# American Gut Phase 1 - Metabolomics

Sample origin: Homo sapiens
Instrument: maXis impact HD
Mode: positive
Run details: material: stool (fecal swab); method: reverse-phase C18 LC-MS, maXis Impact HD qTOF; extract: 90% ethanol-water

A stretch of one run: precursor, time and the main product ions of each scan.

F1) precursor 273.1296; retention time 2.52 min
# m/z	int
113.9632	0.09
142.0542	0.07
151.1124	0.07
155.1024	0.05
158.0695	0.11
167.0944	0.11
181.0960	0.08
192.1438	0.05
199.1456	0.06
210.2433	0.06
211.0238	0.06
213.0986	0.06
217.0351	0.05
228.1095	0.05
248.0739	0.06
273.1303	1.00

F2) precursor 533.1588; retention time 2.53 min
# m/z	int
131.0826	0.10
176.9185	0.08
215.0460	0.09
237.8862	0.09
271.0286	0.07
283.1132	0.07
350.8652	0.09
382.6591	0.09
401.1849	0.09
410.2867	0.08
413.1117	0.08
437.2370	1.00
438.2376	0.37
439.2545	0.13
444.1685	0.08
451.2260	0.07
453.2032	0.13
469.1830	0.08
499.5262	0.10
513.0958	0.08
531.1788	0.07
533.1637	0.47

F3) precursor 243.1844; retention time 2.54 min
# m/z	int
81.0693	0.08
102.0909	0.21
103.0923	0.07
123.1178	0.08
184.1651	0.08
193.1368	0.12
199.0900	0.06
208.1439	0.05
221.0655	0.09
227.0788	0.07
243.1808	1.00

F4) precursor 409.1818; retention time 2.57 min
# m/z	int
85.0255	0.02
144.1058	0.03
163.0253	0.02
199.1648	0.02
215.0249	0.02
225.1084	0.01
281.1901	0.03
289.0428	0.02
291.1314	0.02
298.9800	0.02
321.0428	0.02
323.1971	0.01
331.0031	0.02
336.1595	0.01
341.2277	0.02
344.0912	0.02
369.9704	0.02
389.1098	0.01
389.1599	0.02
392.1176	0.02
407.1893	0.29
409.1823	1.00

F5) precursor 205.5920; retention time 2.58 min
# m/z	int
104.9468	0.21
112.9876	0.06
123.0788	0.11
125.0671	0.06
126.0454	0.09
133.0638	0.07
146.0213	0.09
148.0576	0.14
148.9065	0.13
158.1477	0.11
161.0658	1.00
163.0304	0.43
169.0851	0.09
174.0729	0.12
178.9783	0.08
181.0388	0.30
183.0788	0.93
185.0303	0.07
189.0429	0.07
199.0177	0.09

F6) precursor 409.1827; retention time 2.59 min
# m/z	int
81.0681	0.01
99.9867	0.01
294.9621	0.01
349.1826	0.11
355.1053	0.02
357.2224	0.01
360.2004	0.01
365.1558	0.01
367.1422	0.01
381.1274	0.01
407.1881	0.53
409.1833	1.00

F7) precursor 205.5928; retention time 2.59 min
# m/z	int
93.1148	0.07
100.9902	0.03
117.0376	0.06
126.0435	0.08
139.0518	0.13
145.0157	0.10
146.0207	0.04
147.0490	0.11
148.0571	0.14
160.0597	0.03
161.0653	0.51
162.0684	0.10
163.0280	0.26
181.0388	0.18
183.0772	1.00
184.0736	0.08
189.0480	0.09
191.0450	0.03
195.0527	0.05
196.0728	0.07
203.0659	0.04
204.0408	0.06

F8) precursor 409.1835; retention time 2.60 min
# m/z	int
349.1825	0.11
350.1870	0.03
407.1884	1.00
409.1865	0.15

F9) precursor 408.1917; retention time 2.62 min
# m/z	int
349.1829	0.56
350.1850	0.08
408.1913	1.00

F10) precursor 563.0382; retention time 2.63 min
# m/z	int
156.0149	0.03
195.9707	0.03
271.0311	0.07
293.0128	1.00
294.0164	0.11
295.0106	0.10
296.0087	0.03
308.9778	0.02
311.0254	0.09
481.2593	0.10
482.2704	0.06

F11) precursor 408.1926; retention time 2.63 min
# m/z	int
349.1827	0.52
350.1869	0.08
408.1933	1.00

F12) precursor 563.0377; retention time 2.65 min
# m/z	int
87.0433	0.03
156.0146	0.03
243.0902	0.02
251.0895	0.02
271.0320	0.07
292.9485	0.02
293.0140	1.00
294.0146	0.23
295.0051	0.04
326.9937	0.02
344.9983	0.05
363.0102	0.06
387.1782	0.02
411.0851	0.02
427.6929	0.03
465.5068	0.04
481.2657	0.17
482.1138	0.02
482.2650	0.02
483.2644	0.06
528.2469	0.02
560.2502	0.03

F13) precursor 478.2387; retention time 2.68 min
# m/z	int
83.0481	0.14
152.0701	0.17
183.1367	0.14
269.0772	0.12
279.1062	0.14
282.0401	0.15
331.2275	0.18
337.1895	0.13
352.0130	0.15
359.8675	0.13
361.7820	0.16
376.6565	0.21
388.1234	0.16
392.0138	0.12
401.1420	0.21
406.2016	0.16
419.2040	0.13
434.0531	0.13
436.9968	0.13
442.2776	0.12
459.0538	0.12
478.2386	1.00

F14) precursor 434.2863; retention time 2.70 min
# m/z	int
89.0592	0.33
90.0637	0.02
133.0858	0.41
134.0888	0.03
177.1119	0.18
221.1373	0.06
265.1624	0.04
327.2000	0.04
371.2267	0.04
415.2531	1.00
416.2564	0.22
417.2609	0.04
432.2802	0.34

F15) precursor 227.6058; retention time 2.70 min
# m/z	int
126.0412	0.17
139.0556	0.18
145.0150	0.13
148.0546	0.14
157.0196	0.07
159.0062	0.06
161.0652	0.29
163.0274	0.24
164.0334	0.07
174.0723	0.18
181.0388	0.11
183.0786	0.42
185.0670	0.07
186.9566	0.08
187.0002	0.08
189.0447	0.32
196.0879	0.09
205.0919	1.00
207.0011	0.06
207.0515	0.43
209.1197	0.09
213.9661	0.10

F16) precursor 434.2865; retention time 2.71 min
# m/z	int
87.0432	0.02
89.0593	0.36
133.0854	0.36
134.0895	0.02
177.1115	0.18
221.1372	0.06
227.1031	0.02
265.1657	0.03
327.2020	0.03
371.2242	0.04
415.2540	1.00
416.2578	0.22
417.2593	0.05
432.2803	0.30

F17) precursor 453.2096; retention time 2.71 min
# m/z	int
198.1441	0.01
243.1303	0.01
275.1101	0.01
288.8171	0.01
326.9506	0.01
336.1729	0.01
345.1157	0.01
349.8874	0.01
354.9633	0.01
377.7956	0.01
381.2735	0.01
389.9640	0.01
393.1997	0.03
394.2215	0.01
427.1713	0.01
431.9911	0.01
450.0893	0.01
451.2155	0.31
451.2740	0.01
453.2105	1.00

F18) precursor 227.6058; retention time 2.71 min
# m/z	int
89.0592	0.12
130.0072	0.08
137.0503	0.06
139.0505	0.11
140.0601	0.05
145.0160	0.22
146.0201	0.06
148.0564	0.22
161.0227	0.06
161.0653	0.25
163.0265	0.32
174.0699	0.07
177.0447	0.06
179.0245	0.14
181.0349	0.12
183.0793	0.44
189.0459	0.13
205.0492	0.06
205.0907	1.00
207.0501	0.43
215.0641	0.08
225.0617	0.05

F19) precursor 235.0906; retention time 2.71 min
# m/z	int
89.0573	0.07
116.9632	0.08
117.9310	0.06
125.0249	0.08
132.9508	0.10
138.0331	0.09
147.0350	0.25
148.0552	0.09
148.9542	0.07
154.9420	0.07
159.0480	0.06
160.0432	0.27
179.0014	0.10
189.0459	0.08
190.0683	0.09
204.0543	0.21
204.9833	0.08
205.0127	0.26
206.0845	0.14
213.0702	0.09
228.9759	0.08
235.0939	1.00

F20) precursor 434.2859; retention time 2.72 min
# m/z	int
89.0591	0.35
133.0855	0.36
134.0894	0.03
177.1120	0.20
221.1388	0.07
265.1646	0.03
309.1907	0.02
327.2004	0.05
371.2254	0.03
415.2541	1.00
416.2569	0.20
417.2578	0.05
432.2803	0.30
434.2839	0.02

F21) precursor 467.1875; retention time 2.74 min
# m/z	int
185.9761	0.02
194.9089	0.02
221.0836	0.02
265.1615	0.03
266.3127	0.02
271.0616	0.03
307.1721	0.02
319.1464	0.02
320.6604	0.02
335.1569	0.03
349.1878	0.05
350.4123	0.03
396.1282	0.02
407.1864	0.16
408.1979	0.03
464.8005	0.02
465.0872	0.03
465.1940	1.00
467.1823	0.66

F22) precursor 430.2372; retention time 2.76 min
# m/z	int
87.0437	0.03
89.0599	0.60
103.0376	0.37
104.0415	0.04
107.0685	0.03
131.0712	0.09
133.0853	0.65
135.0956	0.04
147.0638	0.10
163.1001	0.03
175.0962	0.10
177.1121	0.24
191.0880	0.08
221.1405	0.09
235.1169	0.09
279.1418	0.04
327.2059	0.07
371.2404	0.03
411.2238	0.04
415.2530	1.00
416.2551	0.12
430.2353	0.16

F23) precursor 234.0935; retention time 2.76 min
# m/z	int
113.0258	0.08
120.0244	0.11
126.0458	0.12
131.9720	0.08
134.0144	0.08
139.0506	0.22
147.0411	0.10
159.0469	0.07
161.0646	0.14
166.9456	0.07
168.0542	0.21
173.0812	0.08
177.0418	0.08
183.0755	0.18
191.0978	0.07
196.0931	0.10
197.1585	0.08
203.0818	0.10
205.0919	0.49
211.9294	0.06
212.0775	0.10
234.0939	1.00

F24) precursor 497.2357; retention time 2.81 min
# m/z	int
251.0729	0.01
437.2358	0.06
438.2372	0.02
495.1821	0.01
495.2385	0.48
497.2355	1.00

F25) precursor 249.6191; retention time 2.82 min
# m/z	int
83.0793	0.04
137.0082	0.06
145.0170	0.28
152.0598	0.05
160.0554	0.08
161.0649	0.30
163.0301	0.14
164.0682	0.04
166.0952	0.05
174.0742	0.13
181.0370	0.05
183.0778	0.25
189.0437	0.20
190.0652	0.04
196.0830	0.06
205.0919	0.35
207.0546	0.48
222.0652	0.04
225.0625	0.08
227.1040	1.00
233.0681	0.32
248.0304	0.05

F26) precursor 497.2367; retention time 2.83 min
# m/z	int
437.2351	0.11
438.2357	0.02
495.2410	1.00
497.2387	0.11

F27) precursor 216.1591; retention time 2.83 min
# m/z	int
83.0870	0.06
84.0847	0.06
110.0613	0.06
126.0880	0.08
145.8592	0.09
152.1483	0.09
162.1280	0.05
172.0096	0.04
173.0620	0.06
180.1413	0.08
198.1496	0.08
216.1573	1.00

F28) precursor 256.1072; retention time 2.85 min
# m/z	int
113.0355	0.10
117.0387	0.09
126.0983	0.10
147.0305	0.11
161.0660	0.23
168.0543	0.18
183.0752	0.31
185.1290	0.10
189.0439	0.12
195.0513	0.14
195.1463	0.10
204.0685	0.11
205.0913	0.23
211.9858	0.09
213.0876	0.09
219.0558	0.10
227.1112	0.20
233.1632	0.11
239.1480	0.13
248.0431	0.09
251.0793	0.23
256.1094	1.00

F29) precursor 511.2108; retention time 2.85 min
# m/z	int
207.0671	0.03
251.0782	0.04
393.2074	0.07
435.1795	0.02
451.2164	0.16
452.2162	0.04
509.2220	1.00
511.2161	0.32

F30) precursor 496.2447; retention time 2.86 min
# m/z	int
437.2374	0.52
438.2431	0.10
439.2421	0.03
496.2459	1.00

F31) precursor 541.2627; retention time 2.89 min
# m/z	int
89.0587	0.01
116.0014	0.01
133.0830	0.01
172.0895	0.01
177.1125	0.01
183.1431	0.01
213.0285	0.01
218.0474	0.01
235.1829	0.01
261.1335	0.01
283.0742	0.01
290.1053	0.01
361.1360	0.01
379.1831	0.01
411.0372	0.01
461.3186	0.01
495.4524	0.01
508.6214	0.01
510.4198	0.01
535.2677	0.01
539.2719	0.05
541.2603	1.00

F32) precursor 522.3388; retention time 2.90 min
# m/z	int
87.0427	0.03
89.0593	0.43
90.0629	0.02
133.0857	0.46
134.0901	0.03
177.1118	0.22
221.1371	0.07
265.1649	0.04
271.1314	0.02
283.1729	0.02
309.1897	0.04
327.2013	0.02
353.2177	0.02
371.2297	0.02
415.2552	0.02
459.2796	0.03
503.3065	1.00
504.3096	0.22
505.3113	0.05
520.3329	0.94
522.3379	0.05

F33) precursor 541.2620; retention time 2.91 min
# m/z	int
481.2599	0.11
539.2676	1.00
541.2637	0.56

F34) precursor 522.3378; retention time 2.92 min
# m/z	int
87.0440	0.02
89.0597	0.43
131.0699	0.03
133.0856	0.46
134.0902	0.03
175.0972	0.02
177.1120	0.22
178.1167	0.02
221.1377	0.07
265.1632	0.04
283.1750	0.02
309.1903	0.03
353.2169	0.02
415.2492	0.03
459.2792	0.03
503.3060	1.00
504.3100	0.26
505.3156	0.05
520.3321	0.95
522.3425	0.06

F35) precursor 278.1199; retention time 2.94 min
# m/z	int
84.9598	0.07
103.0779	0.10
120.0788	0.06
141.0478	0.06
146.0406	0.16
154.0466	0.07
159.0360	0.07
160.0549	0.06
168.0588	0.06
174.0739	0.20
177.0378	0.09
181.0645	0.06
182.0560	0.14
183.0806	0.12
211.0647	0.07
218.0977	0.06
226.0841	0.07
227.0997	0.16
233.0646	0.13
234.1045	0.09
249.1127	0.14
278.1207	1.00

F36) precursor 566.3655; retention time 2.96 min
# m/z	int
87.0429	0.02
89.0593	0.34
133.0857	0.34
134.0880	0.02
177.1113	0.12
221.1375	0.05
547.3323	0.64
548.3364	0.16
549.3391	0.04
564.3596	1.00
566.3655	0.06

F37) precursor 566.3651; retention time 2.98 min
# m/z	int
87.0438	0.02
89.0593	0.28
133.0853	0.30
134.0888	0.02
175.0954	0.02
177.1119	0.13
221.1380	0.05
265.1638	0.03
547.3322	0.66
548.3346	0.16
549.3397	0.04
564.3595	1.00
566.3652	0.05

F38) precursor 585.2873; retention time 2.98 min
# m/z	int
280.1519	0.01
507.0978	0.01
525.2890	0.07
583.2936	0.50
585.2890	1.00

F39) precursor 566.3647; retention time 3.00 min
# m/z	int
87.0433	0.02
89.0595	0.30
133.0857	0.31
134.0873	0.02
177.1117	0.17
221.1349	0.03
309.1875	0.02
353.2161	0.02
547.3324	0.60
548.3358	0.16
549.3350	0.03
564.3586	1.00
566.3650	0.06

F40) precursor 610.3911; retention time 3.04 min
# m/z	int
87.0436	0.02
89.0592	0.28
133.0855	0.25
177.1117	0.09
221.1378	0.03
591.3591	0.45
592.3635	0.12
593.3636	0.03
608.3850	1.00
610.3911	0.07

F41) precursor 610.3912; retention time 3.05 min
# m/z	int
89.0594	0.26
133.0858	0.28
177.1118	0.11
221.1394	0.03
591.3582	0.45
592.3608	0.12
593.3594	0.02
608.3859	1.00
610.3890	0.07

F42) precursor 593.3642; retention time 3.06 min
# m/z	int
87.0430	0.05
89.0591	0.55
131.0700	0.06
133.0855	0.65
134.0898	0.03
175.0973	0.05
177.1120	0.43
178.1141	0.03
221.1373	0.14
265.1648	0.09
283.1753	0.04
309.1895	0.07
327.2036	0.04
353.2181	0.04
371.2271	0.03
397.2445	0.04
415.2510	0.02
503.3041	0.04
547.3297	0.04
591.3590	1.00
593.3615	0.06

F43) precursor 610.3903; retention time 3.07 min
# m/z	int
87.0435	0.04
89.0596	0.28
133.0857	0.28
134.0873	0.02
177.1107	0.13
221.1389	0.04
309.1910	0.03
591.3583	0.48
592.3617	0.10
593.3633	0.03
608.3848	1.00
610.3897	0.07

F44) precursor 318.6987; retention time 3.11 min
# m/z	int
80.0539	0.19
87.0427	0.03
89.0592	1.00
90.0621	0.05
102.0668	0.22
111.0725	0.05
124.0805	0.19
131.0720	0.04
133.0858	0.76
134.0896	0.04
146.0934	0.10
155.0999	0.23
164.1047	0.06
168.1067	0.03
175.1005	0.02
177.1123	0.33
199.1278	0.04
221.1387	0.11

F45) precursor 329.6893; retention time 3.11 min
# m/z	int
89.0592	1.00
107.0685	0.07
122.0553	0.03
133.0846	0.37
134.0907	0.05
144.0774	0.77
155.0693	0.04
163.1156	0.04
166.0917	0.55
175.0966	0.08
177.1132	0.43
184.0853	0.04
188.1031	0.25
193.0644	0.05
210.1178	0.08
219.0855	0.06
221.1364	0.13
239.1483	0.04
265.1693	0.05
283.1767	0.09
307.1697	0.08
328.1697	0.03

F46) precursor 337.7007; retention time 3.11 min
# m/z	int
89.0602	1.00
133.0844	0.76
144.0774	0.60
145.0177	0.18
163.0295	0.28
166.0900	0.79
175.0971	0.14
177.1146	0.24
181.0397	0.15
188.1059	0.48
189.0419	0.21
207.0547	0.50
218.1021	0.27
221.1365	0.16
233.0722	0.33
240.1109	0.28
251.0825	0.71
277.0967	0.50
307.1792	0.16
315.1577	0.76
315.6587	0.25
329.1914	0.30

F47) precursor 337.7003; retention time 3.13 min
# m/z	int
89.0591	1.00
133.0858	0.28
144.0774	0.23
166.0881	0.40
175.0944	0.09
177.1141	0.21
188.1024	0.19
189.0423	0.09
207.0547	0.24
210.1185	0.13
218.1007	0.20
240.1056	0.12
251.0795	0.16
254.1404	0.10
262.1318	0.13
277.0975	0.11
293.1465	0.09
296.1622	0.09
315.1547	0.16
321.1217	0.12
322.1241	0.10
329.1877	0.17

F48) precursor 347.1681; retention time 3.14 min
# m/z	int
125.9142	0.03
155.0854	0.03
163.0916	0.02
166.0586	0.02
179.0015	0.04
203.0611	0.04
204.0635	0.05
206.0164	0.02
212.0054	0.03
219.1475	0.02
235.0932	0.03
243.0557	0.02
248.0269	0.03
257.1041	0.04
267.0626	0.02
275.9792	0.03
277.1492	0.02
294.1129	0.03
295.0500	0.03
295.1504	0.03
345.1626	0.05
347.1685	1.00

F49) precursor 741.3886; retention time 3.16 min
# m/z	int
89.0619	0.05
183.1548	0.03
207.0478	0.03
264.0502	0.04
336.1225	0.03
363.9395	0.03
399.1078	0.04
476.4122	0.03
532.7158	0.03
593.1728	0.03
617.1482	0.03
679.1185	0.03
681.1536	0.03
682.6950	0.03
683.0353	0.03
687.4581	0.03
721.0060	0.04
723.4183	0.03
737.4581	0.03
738.4158	0.03
738.4454	0.04
741.3881	1.00

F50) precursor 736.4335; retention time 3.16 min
# m/z	int
87.0411	0.09
99.0413	0.15
133.0868	0.29
134.0904	0.09
147.0500	0.07
159.1200	0.08
196.9874	0.08
280.8921	0.09
284.1225	0.12
331.1803	0.10
334.0461	0.08
343.1625	0.09
349.1801	0.07
375.9570	0.07
461.0891	0.09
475.7980	0.09
582.0518	0.08
719.1340	0.08
719.4221	0.13
720.4074	0.11
722.5992	0.10
736.4393	1.00

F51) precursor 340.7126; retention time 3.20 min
# m/z	int
80.0542	0.32
89.0592	1.00
90.0595	0.06
102.0679	0.15
124.0804	0.35
131.0731	0.04
133.0855	0.96
134.0904	0.04
142.0902	0.05
146.0943	0.18
155.0998	0.18
164.1014	0.03
176.9951	0.03
177.1105	0.23
178.1134	0.04
199.1257	0.06
221.1388	0.08
238.9501	0.04
243.1515	0.05
327.0789	0.03
327.1967	0.04
339.1134	0.03

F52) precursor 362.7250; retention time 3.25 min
# m/z	int
80.0540	0.15
87.0420	0.06
89.0593	0.78
90.0624	0.04
91.0653	0.02
102.0677	0.24
111.0729	0.04
117.0919	0.05
118.0919	0.03
124.0804	0.32
133.0855	1.00
146.0943	0.09
155.0990	0.30
164.1025	0.04
168.1076	0.05
171.1668	0.02
175.0944	0.04
177.1126	0.34
199.1236	0.05
221.1358	0.09
265.1737	0.04
283.1725	0.03

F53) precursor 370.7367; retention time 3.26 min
# m/z	int
80.0540	0.16
89.0584	0.90
90.0628	0.09
102.0672	0.11
103.0375	0.13
111.0721	0.11
115.0808	0.07
124.0818	0.20
133.0856	1.00
155.0955	0.28
166.0873	0.11
177.1116	0.71
178.1141	0.11
188.1013	0.20
199.1232	0.24
221.1358	0.13
243.1487	0.11
265.1928	0.08
337.9995	0.13
353.2095	0.09
362.2202	0.15
369.1850	0.09

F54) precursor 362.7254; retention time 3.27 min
# m/z	int
80.0558	0.15
81.0588	0.05
87.0413	0.04
89.0589	1.00
90.0636	0.06
102.0697	0.23
111.0721	0.04
124.0793	0.13
132.9554	0.04
133.0856	0.97
142.0894	0.04
146.0930	0.15
155.0977	0.31
177.1131	0.29
178.1138	0.04
190.1115	0.04
215.1303	0.04
221.1432	0.11
244.0101	0.04
283.1705	0.05
321.2079	0.04
345.2028	0.04

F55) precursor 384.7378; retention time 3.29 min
# m/z	int
80.0544	0.20
87.0439	0.03
89.0593	1.00
102.0671	0.26
107.0691	0.03
111.0723	0.11
124.0805	0.19
132.0698	0.03
133.0857	0.99
134.0928	0.03
142.0937	0.04
146.0936	0.19
155.0993	0.26
164.1052	0.05
168.1062	0.04
177.1117	0.52
178.1111	0.04
199.1226	0.08
221.1380	0.15
265.1616	0.03
309.1913	0.04
327.2035	0.04

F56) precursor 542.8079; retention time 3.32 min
# m/z	int
89.0583	0.63
133.0855	0.48
134.0867	0.12
195.1205	0.12
217.1042	0.15
221.1393	0.11
243.1221	0.23
261.1378	0.16
327.2086	0.12
349.1806	0.09
371.1820	0.11
393.2145	0.12
481.2480	0.10
494.2676	0.12
523.3070	0.14
523.8045	0.20
531.8196	0.18
532.3238	0.12
534.2947	1.00
534.7974	0.65
535.2989	0.26
535.8041	0.15

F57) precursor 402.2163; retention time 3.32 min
# m/z	int
89.0585	0.95
133.0852	0.61
144.0771	1.00
155.1026	0.46
177.1122	0.46
179.1222	0.19
188.1066	0.56
199.1239	0.42
210.1192	0.23
219.0924	0.20
221.1424	0.29
223.1552	0.18
232.1348	0.18
254.1414	0.47
265.1600	0.25
346.9899	0.32
373.2138	0.23
384.2381	0.42
384.7315	0.46
387.0161	0.20
392.7548	0.21
395.2312	0.27

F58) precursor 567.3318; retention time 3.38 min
# m/z	int
87.0454	0.22
89.0585	1.00
131.0672	0.26
133.0843	0.73
151.0984	0.15
175.0961	0.28
177.1134	0.48
195.1237	0.16
217.1021	0.13
239.1506	0.22
243.1261	0.17
294.1714	0.12
327.1980	0.14
349.1821	0.12
437.2411	0.19
523.7991	0.13
556.3100	0.31
556.8292	0.15
564.2860	0.49
564.3555	0.12
564.7936	0.30
565.2967	0.15

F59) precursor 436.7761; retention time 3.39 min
# m/z	int
89.0595	0.80
107.0690	0.07
124.0794	0.08
133.0853	1.00
144.0773	0.12
146.0925	0.07
155.0810	0.05
155.1013	0.12
164.1017	0.05
166.0877	0.17
175.0988	0.07
177.1122	0.62
188.1036	0.17
199.1246	0.16
210.1162	0.17
221.1378	0.40
232.1289	0.12
243.1499	0.11
265.1667	0.07
276.1516	0.05
428.2598	0.13
435.2181	0.11

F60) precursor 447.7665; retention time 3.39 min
# m/z	int
89.0588	0.87
90.0624	0.10
133.0852	1.00
144.0773	0.20
166.0891	0.27
177.1115	0.53
188.1029	0.61
199.1213	0.11
210.1179	0.23
211.1085	0.09
221.1375	0.12
254.1472	0.19
265.1619	0.19
276.1529	0.11
395.2443	0.08
428.2611	0.21
428.7610	0.16
429.2734	0.09
436.7726	0.16
439.2479	0.55
439.7516	0.25
445.2567	0.08

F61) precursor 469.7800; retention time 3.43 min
# m/z	int
87.0427	0.12
89.0597	1.00
107.0686	0.12
133.0851	0.78
144.0793	0.14
166.0900	0.45
175.0966	0.08
177.1142	0.43
178.1168	0.16
188.1040	0.16
210.1140	0.31
221.1417	0.13
232.1319	0.15
233.0733	0.14
254.1427	0.18
265.1612	0.10
458.7945	0.20
459.2847	0.12
461.2659	0.64
461.7679	0.44
462.2851	0.10
468.2227	0.08

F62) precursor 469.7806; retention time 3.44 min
# m/z	int
89.0597	1.00
131.0702	0.12
133.0618	0.09
133.0856	0.96
144.0770	0.29
166.0902	0.25
177.1119	0.70
188.1035	0.29
199.1226	0.18
210.1194	0.49
221.1334	0.21
230.1531	0.09
232.1290	0.58
254.1428	0.25
265.1660	0.14
276.1585	0.20
450.2801	0.19
458.7902	0.21
459.3083	0.09
461.2637	0.50
461.7704	0.37
467.3084	0.10

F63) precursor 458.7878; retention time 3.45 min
# m/z	int
87.0422	0.39
89.0584	0.55
107.0653	0.11
132.0940	0.10
133.0846	1.00
139.0897	0.09
144.0786	0.27
146.0917	0.13
155.0973	0.15
166.0936	0.17
171.0260	0.10
175.0954	0.14
177.1142	0.67
199.1304	0.18
221.1434	0.20
254.1430	0.14
265.1617	0.10
276.1563	0.14
283.1706	0.14
295.6925	0.13
397.2563	0.10
457.2336	0.18
